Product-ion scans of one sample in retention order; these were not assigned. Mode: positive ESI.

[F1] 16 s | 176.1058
moz: [70.0704, 71.0742, 86.0662, 87.0488, 98.0644, 113.0749, 114.0591, 116.0749, 130.0999, 158.0954, 159.0804]
rel: [999, 43, 51, 71, 108, 418, 79, 108, 143, 46, 109]

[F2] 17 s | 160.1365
moz: [58.0719, 60.0883, 70.0710, 83.0529, 84.0519, 85.0178, 86.9978, 101.0642, 102.0947, 103.0305, 103.0432, 104.0292, 105.0052, 113.0132, 121.0388, 133.0381, 160.1364]
rel: [55, 145, 109, 139, 70, 116, 65, 444, 98, 55, 70, 59, 63, 62, 181, 166, 999]

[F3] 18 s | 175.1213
moz: [70.0703, 71.0506, 84.0872, 84.9648, 86.0635, 86.9971, 97.0828, 98.0638, 98.9803, 101.0144, 112.0907, 113.0758, 114.0608, 116.0233, 116.0742, 119.0211, 128.0226, 130.1016, 131.0252, 149.0183, 158.0862, 162.9969, 163.9948, 164.9982, 167.0112, 175.1205]
rel: [999, 50, 63, 64, 41, 116, 55, 85, 41, 57, 49, 101, 51, 41, 220, 47, 41, 310, 46, 58, 60, 80, 45, 41, 50, 83]

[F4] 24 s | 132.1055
moz: [69.0750, 70.0698, 84.0866, 84.9655, 86.1015, 87.1043, 88.9957]
rel: [103, 106, 86, 65, 999, 73, 49]

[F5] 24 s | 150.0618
moz: [61.0176, 68.9874, 69.9893, 70.9855, 82.0189, 84.0491, 84.0869, 84.9635, 85.0528, 85.0891, 86.9976, 87.9986, 96.9924, 100.0281, 102.0552, 105.0072, 106.0083, 107.0038, 110.0122, 110.0404, 111.0153, 118.0384, 123.0169, 124.0195, 124.9977, 128.0228, 133.0345, 135.0346, 146.0322, 148.1367]
rel: [336, 189, 76, 53, 142, 492, 95, 94, 73, 68, 999, 170, 162, 141, 59, 833, 112, 63, 274, 65, 48, 92, 369, 73, 46, 485, 76, 175, 155, 55]

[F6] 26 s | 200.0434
moz: [84.0866, 84.9646, 86.9968, 100.0280, 105.0076, 110.0764, 110.9793, 113.0119, 115.0100, 123.0141, 128.9897, 131.0234, 132.0261, 133.0342, 136.0288, 136.0486, 138.9732, 147.0000, 147.0372, 149.0328, 151.0343, 154.0371, 156.9831, 162.9947, 164.1132, 165.0123, 172.0484, 173.0278, 174.9935, 175.9990, 177.0262, 182.0338, 189.0372, 193.0054, 195.0373, 200.0470]
rel: [85, 137, 156, 100, 107, 148, 367, 345, 100, 81, 447, 835, 76, 69, 107, 69, 153, 363, 63, 999, 60, 252, 183, 78, 61, 110, 163, 62, 185, 85, 155, 73, 142, 307, 89, 72]

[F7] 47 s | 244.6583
moz: [84.0487, 84.0855, 86.1009, 100.0264, 100.0802, 102.0603, 110.0743, 112.1142, 114.0960, 116.0547, 116.0741, 120.0851, 127.0503, 129.1069, 130.0894, 132.0482, 134.0638, 144.0560, 147.1151, 157.0223, 158.0963, 159.0607, 162.0585, 163.0630, 172.0118, 175.0313, 175.1225, 185.0482, 190.0190, 200.0037, 208.0310, 219.9961, 225.0325, 226.0404, 236.0285, 238.0055]
rel: [196, 457, 254, 86, 94, 104, 75, 108, 78, 145, 135, 196, 74, 185, 205, 81, 317, 105, 122, 73, 73, 78, 999, 205, 196, 83, 165, 109, 243, 84, 330, 84, 81, 171, 107, 75]

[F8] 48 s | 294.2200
moz: [72.0861, 84.0849, 107.0528, 120.0845, 136.0790, 149.0624, 162.0580, 196.0464, 204.0183, 206.1200, 207.1229, 222.0285, 224.0218, 236.0413, 238.0571, 240.0397, 250.0202, 252.0180, 264.0361, 270.0217, 277.1928]
rel: [85, 80, 300, 76, 88, 69, 100, 44, 48, 999, 127, 71, 51, 41, 49, 64, 75, 70, 50, 90, 109]

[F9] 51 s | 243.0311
moz: [70.0706, 72.0869, 84.0503, 84.0857, 86.0997, 100.0779, 110.0767, 116.0537, 116.0779, 120.0839, 129.1037, 130.0907, 132.0503, 133.0557, 134.0642, 144.0480, 147.1169, 150.0545, 151.0620, 152.0744, 158.0958, 162.0580, 163.0613, 172.0084, 175.0344, 175.1211, 185.0442, 189.0138, 190.0198, 199.0461, 200.0037, 208.0318, 218.0177, 226.0421, 236.0241]
rel: [86, 54, 48, 199, 42, 42, 89, 111, 46, 112, 73, 91, 44, 46, 230, 72, 64, 56, 51, 70, 41, 999, 77, 47, 44, 103, 70, 48, 172, 61, 50, 203, 59, 99, 118]

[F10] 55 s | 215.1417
moz: [70.0714, 72.0863, 84.0866, 84.9652, 86.1001, 98.9780, 110.0746, 116.0747, 121.0865, 130.0908, 174.9884]
rel: [324, 382, 138, 427, 54, 59, 97, 999, 62, 62, 114]

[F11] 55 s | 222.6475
moz: [70.0702, 84.0872, 86.1014, 95.0635, 103.0570, 105.0486, 106.0678, 107.0530, 116.0534, 117.0612, 120.0841, 123.0497, 129.1079, 130.0681, 130.0964, 132.0480, 132.0841, 134.0617, 143.0786, 144.0482, 148.0407, 153.0438, 157.0983, 158.9741, 161.0488, 162.0577, 163.0657, 164.0366, 176.9818, 178.0762, 179.0577, 184.9685]
rel: [44, 108, 61, 41, 45, 64, 69, 59, 136, 46, 119, 76, 60, 163, 64, 52, 69, 174, 46, 194, 41, 68, 41, 79, 78, 999, 68, 92, 55, 342, 64, 44]

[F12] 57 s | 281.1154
moz: [70.0701, 84.0864, 86.1004, 103.0562, 110.0741, 120.0844, 121.0872, 129.1028, 130.0698, 130.0925, 136.0772, 137.0808, 146.0651, 151.1272, 152.0641, 158.0639, 165.0584, 173.0697, 203.9466, 219.1872, 235.1828, 236.1881, 263.9068]
rel: [47, 138, 45, 48, 41, 999, 115, 49, 57, 63, 103, 42, 101, 194, 53, 49, 45, 40, 41, 72, 260, 121, 102]

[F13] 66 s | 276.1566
moz: [84.0854, 86.1011, 107.0541, 120.0879, 130.0668, 130.0897, 132.1058, 136.0792, 148.9959, 169.9373, 185.0103, 198.9337, 206.1210, 216.9437, 234.0203, 234.9536, 235.9512, 236.9524, 247.0170, 248.9441, 252.9641, 257.9698]
rel: [104, 91, 60, 43, 42, 112, 41, 81, 99, 48, 43, 106, 41, 359, 46, 999, 65, 103, 50, 43, 281, 43]

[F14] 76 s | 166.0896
moz: [84.9644, 91.0586, 102.9759, 103.0584, 105.0497, 116.0540, 117.0593, 118.0695, 119.0733, 120.0846, 121.0868, 128.0541, 133.9834, 142.9877, 145.0564, 146.0609]
rel: [312, 85, 46, 775, 150, 105, 87, 48, 41, 999, 48, 123, 53, 99, 107, 41]

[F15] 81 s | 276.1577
moz: [84.0857, 84.9618, 86.1005, 91.0581, 107.0526, 120.0833, 132.1046, 134.9438, 136.0800, 146.0190, 164.0267, 170.9640, 183.9143, 198.9342, 213.9242, 216.9445, 234.9549, 235.9563, 236.0214, 236.9578, 252.9663, 257.9712]
rel: [79, 44, 66, 46, 62, 45, 120, 51, 161, 60, 52, 48, 61, 98, 62, 198, 999, 100, 44, 73, 319, 57]

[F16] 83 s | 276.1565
moz: [84.9650, 86.1022, 117.0702, 130.0909, 132.1059, 134.9443, 136.0792, 143.1239, 146.0635, 168.9291, 189.1264, 198.9328, 212.9227, 216.9419, 218.9454, 234.9540, 235.9519, 236.9529, 252.9630]
rel: [40, 88, 41, 43, 93, 40, 151, 63, 51, 45, 40, 170, 51, 196, 53, 999, 130, 61, 237]

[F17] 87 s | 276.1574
moz: [84.0474, 86.1008, 116.0726, 119.0521, 129.1107, 132.1047, 136.0795, 143.1218, 158.9309, 185.9295, 189.1255, 198.9350, 203.9397, 213.9230, 216.9462, 234.9544, 235.9529, 236.9513, 252.9625]
rel: [54, 77, 55, 49, 47, 108, 315, 155, 62, 53, 105, 152, 42, 62, 282, 999, 122, 58, 359]

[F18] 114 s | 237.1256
moz: [107.0512, 120.0852, 121.0661, 130.0892, 132.0836, 149.0623, 167.9211, 168.9325, 169.9353, 183.9147, 184.9735, 185.9321, 198.9324, 201.9236, 203.9436, 216.9406, 218.9398, 220.1371, 234.9523]
rel: [72, 439, 206, 65, 74, 114, 82, 83, 76, 99, 61, 88, 263, 56, 162, 197, 54, 132, 999]

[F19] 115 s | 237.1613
moz: [107.0536, 120.0847, 121.0694, 132.0854, 143.0044, 146.0974, 149.0634, 166.0906, 167.9227, 168.9277, 168.9775, 169.9342, 174.9879, 180.9230, 183.9155, 184.9706, 185.9315, 186.9385, 198.9345, 200.9431, 201.9243, 203.9395, 204.9451, 216.9463, 218.9405, 220.1345, 234.9541, 235.1466]
rel: [143, 367, 200, 64, 47, 73, 178, 47, 119, 56, 57, 125, 79, 47, 148, 47, 152, 91, 269, 58, 136, 129, 66, 213, 71, 55, 999, 58]

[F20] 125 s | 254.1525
moz: [120.0831, 137.0641, 158.9313, 174.9867, 198.9319, 216.9448, 232.9350, 234.9542, 235.9557, 236.1320]
rel: [40, 126, 44, 42, 166, 218, 53, 999, 127, 47]

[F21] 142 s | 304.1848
moz: [74.0666, 82.0702, 84.0854, 85.0333, 86.1006, 97.0677, 100.0801, 101.0817, 102.0603, 102.0966, 110.0752, 115.0791, 123.1202, 125.0639, 127.0903, 128.0755, 130.0906, 132.1062, 136.0771, 137.1108, 143.0740, 145.1009, 146.0849, 156.0794, 162.0574, 169.1370, 173.0956, 187.1471, 203.1421, 221.0175, 227.0935, 233.1512, 257.0348, 259.1669, 263.9084, 285.0043]
rel: [91, 140, 80, 355, 208, 116, 999, 112, 70, 334, 96, 111, 104, 362, 103, 68, 105, 153, 76, 146, 112, 334, 330, 70, 73, 87, 114, 87, 98, 133, 84, 80, 168, 67, 172, 83]

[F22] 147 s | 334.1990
moz: [74.0653, 84.0509, 84.0864, 86.1017, 102.0592, 107.0548, 110.0672, 112.0793, 120.0850, 123.0480, 128.0739, 129.0705, 130.0906, 131.0940, 132.1051, 136.0792, 155.0853, 156.0806, 157.1005, 159.0811, 162.0592, 169.1336, 173.0952, 174.0995, 175.1109, 187.1485, 197.1320, 198.1262, 203.1067, 215.1439, 226.1582, 232.1082, 233.1528, 243.1381, 272.1621, 294.9146]
rel: [176, 173, 76, 325, 476, 85, 84, 180, 49, 50, 70, 51, 999, 86, 355, 86, 232, 74, 179, 105, 59, 46, 283, 55, 399, 91, 199, 58, 130, 81, 90, 84, 203, 160, 148, 45]

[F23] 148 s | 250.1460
moz: [110.0753, 122.0383, 130.0692, 132.0850, 137.0633, 138.0659, 143.0761, 144.0841, 145.0883, 154.0695, 156.0842, 157.0876, 158.0990, 160.0811, 168.0832, 169.0902, 172.0792, 173.0757, 179.0724, 196.0801, 214.0907, 232.1003, 234.9521]
rel: [60, 51, 74, 53, 999, 82, 74, 355, 65, 43, 95, 76, 235, 42, 218, 104, 280, 40, 75, 115, 133, 59, 110]

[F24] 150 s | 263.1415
moz: [70.0704, 72.0845, 84.0858, 107.0530, 110.0749, 120.0850, 122.0406, 137.0630, 142.0679, 146.0648, 170.0625, 179.0739, 188.0720, 197.0418, 250.1472]
rel: [139, 52, 46, 63, 46, 88, 49, 999, 50, 42, 224, 75, 66, 80, 72]

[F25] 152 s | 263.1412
moz: [70.0682, 72.0868, 84.0481, 86.1007, 103.0593, 107.0531, 110.0746, 120.0853, 122.0389, 130.0909, 136.0807, 137.0629, 142.0698, 151.0783, 170.0634, 171.0645, 179.0718, 188.0746, 197.0416, 230.0371]
rel: [64, 47, 52, 87, 60, 124, 78, 124, 58, 74, 58, 999, 104, 41, 304, 47, 91, 74, 85, 48]

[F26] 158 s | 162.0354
moz: [89.0432, 91.0597, 106.0683, 107.0533, 116.0536, 117.0599, 133.0569, 134.0638, 143.0411, 144.0489, 145.0534, 146.0631]
rel: [359, 65, 85, 138, 999, 109, 66, 342, 49, 808, 121, 83]

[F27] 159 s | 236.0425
moz: [116.0536, 133.0562, 134.0644, 144.0480, 161.0506, 162.0584, 163.0614, 174.0254, 176.0740, 178.0513, 184.0091, 190.0216, 192.0350, 202.0222, 208.0119, 210.0468, 218.0162, 220.0306, 228.0572]
rel: [104, 99, 187, 203, 176, 999, 96, 64, 45, 83, 43, 48, 135, 75, 53, 157, 46, 109, 76]

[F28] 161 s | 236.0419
moz: [116.0527, 133.0557, 134.0638, 144.0482, 146.0627, 148.0429, 161.0482, 162.0581, 163.0611, 174.0256, 178.0516, 192.0364, 202.0190, 208.0070, 210.0457, 220.0320, 228.0558]
rel: [80, 70, 170, 263, 60, 58, 58, 999, 81, 42, 69, 83, 78, 43, 97, 136, 67]

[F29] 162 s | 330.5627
moz: [144.0478, 162.0584, 163.0614, 190.0532, 192.0359, 202.0204, 208.0633, 210.0462, 220.0310, 228.0567, 238.0412, 246.0092, 254.0358, 256.0515, 264.0200, 282.0305]
rel: [44, 999, 91, 44, 46, 77, 42, 79, 96, 51, 111, 82, 59, 107, 180, 339]

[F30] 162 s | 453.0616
moz: [162.0583, 190.0538, 202.0216, 208.0629, 210.0471, 220.0304, 238.0401, 246.0116, 256.0515, 264.0196, 265.0237, 282.0304, 283.0353, 300.0404, 453.0598]
rel: [221, 55, 66, 100, 60, 81, 116, 213, 156, 492, 63, 999, 128, 112, 123]

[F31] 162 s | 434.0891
moz: [162.0583, 163.0613, 190.0528, 208.0630, 230.0448, 231.0480, 246.0101, 264.0197, 282.0305]
rel: [498, 52, 87, 108, 999, 61, 59, 124, 244]

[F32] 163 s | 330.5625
moz: [144.0481, 162.0582, 163.0614, 190.0528, 192.0363, 202.0203, 210.0466, 220.0301, 228.0565, 238.0409, 246.0095, 254.0354, 256.0514, 264.0201, 282.0302, 300.0399]
rel: [47, 999, 97, 52, 51, 81, 69, 91, 46, 123, 76, 64, 117, 181, 346, 45]

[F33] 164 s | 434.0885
moz: [162.0583, 163.0614, 190.0528, 208.0633, 230.0448, 231.0478, 246.0098, 264.0197, 282.0307]
rel: [478, 51, 82, 96, 999, 56, 56, 119, 240]

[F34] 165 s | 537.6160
moz: [162.0584, 163.0618, 190.0532, 208.0632, 209.0669, 236.0423, 246.0093, 264.0203, 282.0310, 283.0341, 300.0414, 453.0617, 454.0653, 471.0718, 472.0755]
rel: [999, 116, 311, 477, 58, 45, 85, 216, 445, 58, 73, 657, 166, 225, 49]

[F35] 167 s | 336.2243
moz: [70.0704, 72.0863, 84.0849, 86.1032, 99.0964, 100.0801, 107.0534, 110.0755, 117.1061, 121.0711, 122.0738, 129.1045, 130.0907, 136.0790, 146.1013, 147.0598, 147.1163, 149.0657, 152.0728, 162.0600, 170.1697, 171.1529, 177.0604, 183.1153, 188.1803, 206.1213, 207.1223, 220.0302, 220.1357, 230.1558, 248.1628, 264.0203, 282.0327, 283.0353, 294.2198, 319.2056]
rel: [150, 384, 100, 87, 94, 999, 515, 169, 107, 66, 72, 111, 189, 150, 62, 74, 128, 78, 68, 258, 73, 394, 60, 77, 186, 777, 74, 59, 237, 60, 167, 114, 180, 64, 63, 254]

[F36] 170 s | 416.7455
moz: [70.0713, 84.0842, 86.1011, 110.0753, 116.0744, 120.0853, 129.1067, 130.0536, 130.0911, 141.0700, 143.1209, 147.1178, 155.0850, 156.0796, 157.1005, 159.0811, 161.0962, 162.0586, 163.0625, 175.1199, 183.1522, 185.0933, 186.0932, 190.0528, 201.1261, 208.0643, 209.0672, 229.1582, 230.1591, 245.1141, 282.0304, 414.2241]
rel: [100, 56, 142, 75, 65, 65, 117, 43, 69, 54, 46, 62, 42, 60, 99, 68, 76, 999, 92, 44, 71, 61, 46, 286, 43, 380, 42, 332, 66, 43, 84, 55]

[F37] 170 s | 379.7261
moz: [70.0706, 72.0850, 84.0481, 84.0860, 86.1023, 110.0754, 120.0848, 129.0696, 129.1066, 130.0544, 130.0923, 136.0797, 147.1185, 156.0818, 162.0582, 165.0573, 169.1386, 171.1512, 182.0851, 193.1014, 201.1279, 216.0918, 218.1051, 230.1091, 231.1062, 234.1269, 235.1276, 240.0956, 246.1035, 258.1471, 260.1072, 279.1358, 282.0306, 286.0958, 322.1761, 364.1867]
rel: [119, 131, 117, 116, 245, 268, 351, 187, 142, 95, 101, 263, 103, 119, 237, 92, 89, 203, 135, 103, 82, 448, 188, 81, 128, 999, 94, 106, 89, 107, 109, 293, 132, 243, 99, 180]

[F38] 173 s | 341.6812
moz: [70.0712, 72.0861, 84.0862, 86.1016, 110.0753, 116.0748, 120.0845, 127.0888, 129.1062, 130.0904, 136.0788, 137.0625, 146.0647, 147.0596, 147.1151, 156.0801, 159.0478, 162.0584, 163.0614, 166.0624, 175.1232, 181.0590, 187.0403, 195.0890, 200.1427, 221.1040, 249.1020, 252.1103, 253.0989, 262.1429, 264.0184, 267.1086, 295.0912, 306.1205, 322.1829, 324.1260]
rel: [70, 76, 91, 270, 999, 94, 98, 57, 118, 175, 89, 97, 53, 79, 115, 129, 55, 686, 77, 56, 80, 55, 62, 66, 71, 95, 136, 101, 67, 84, 56, 73, 54, 145, 55, 77]

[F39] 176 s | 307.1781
moz: [70.0713, 71.0742, 72.0860, 84.0848, 86.1002, 110.0755, 112.0905, 113.0901, 116.0752, 120.0855, 128.0752, 129.1059, 130.0681, 130.0917, 136.0807, 136.1005, 136.1162, 137.0635, 137.1108, 146.0647, 155.0812, 156.0827, 158.1004, 162.0574, 170.0999, 175.1210, 188.0742, 203.0361, 220.0334, 221.0489, 221.1037, 221.1683, 259.1451, 264.2096, 305.1566, 307.1796]
rel: [999, 68, 51, 136, 250, 284, 815, 64, 76, 76, 56, 73, 93, 89, 71, 51, 65, 411, 52, 119, 58, 73, 59, 107, 164, 75, 77, 95, 55, 71, 77, 67, 57, 63, 98, 228]

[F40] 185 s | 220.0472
moz: [107.0532, 117.0625, 118.0689, 128.0532, 129.0536, 130.0681, 132.0483, 146.0633, 147.0666, 184.0079, 186.0249, 202.0209, 204.0333]
rel: [86, 45, 87, 438, 69, 120, 74, 999, 105, 125, 76, 316, 92]

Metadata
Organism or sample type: Mus musculus
Mass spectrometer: impact
Infection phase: post
Material: feces
Latitude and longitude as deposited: 32.84 N, 117.26 W
Health: Chagas disease (infected)
Method: LC-MS C18 positive ESI, maXis Impact
Time: day 49 post-infection
Treatment: Trypanosoma cruzi infection (CL+Luc)
Extract: 50% methanol
Tags: Chagas, fecal, Trypanosoma cruzi
